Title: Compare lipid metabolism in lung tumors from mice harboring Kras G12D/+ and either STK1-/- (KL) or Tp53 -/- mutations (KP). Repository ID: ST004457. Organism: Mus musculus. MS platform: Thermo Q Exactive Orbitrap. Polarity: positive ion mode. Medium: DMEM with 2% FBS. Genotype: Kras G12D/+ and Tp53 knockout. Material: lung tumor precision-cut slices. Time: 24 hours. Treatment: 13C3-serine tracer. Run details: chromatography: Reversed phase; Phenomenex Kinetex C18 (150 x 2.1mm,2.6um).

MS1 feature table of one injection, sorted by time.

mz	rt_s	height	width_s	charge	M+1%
861.810	796	5.0e5	11	-	-
878.817	796	4.6e5	12	-	-
606.609	796	4.6e5	3	-	-
912.838	796	2.7e6	13	1	74
985.900	796	1.6e6	18	-	-
604.602	796	1.5e6	6	1	55
1136.803	796	1.4e6	6	1	73
940.832	796	9.1e5	15	1	54
1029.867	796	8.8e5	18	-	-
666.545	796	8.5e5	6	-	-
982.868	796	8.3e5	15	-	-
1028.864	796	7.2e5	19	-	-
905.826	796	5.3e5	5	-	-
1007.880	796	4.9e5	20	-	-
935.875	796	4.7e5	5	-	-
641.511	797	5.4e6	5	1	48
586.545	797	1.2e6	4	-	-
657.485	797	8.1e5	5	-	-
835.758	797	6.0e5	21	-	-
567.528	797	5.6e5	5	-	-
795.647	797	5.4e5	13	-	-
563.503	798	1.8e6	6	1	36
632.597	798	1.6e6	6	-	-
614.587	798	1.2e6	5	1	50
622.614	798	1.0e6	5	1	61
851.710	798	8.0e5	22	-	-
648.556	798	8.0e5	8	-	-
951.741	798	6.9e5	16	1	68
912.645	798	6.3e5	5	1	65
842.711	798	5.3e5	23	-	-
917.836	798	5.1e5	23	-	-
716.603	798	4.5e5	6	-	-
901.725	798	3.2e6	9	1	64
591.571	798	8.2e5	6	-	-
918.704	798	8.1e5	8	-	-
1074.773	798	7.8e5	6	1	90
683.637	798	6.9e5	5	-	-
582.582	798	6.4e5	5	1	61
804.590	799	5.1e6	6	1	66
540.535	799	1.3e6	4	1	28
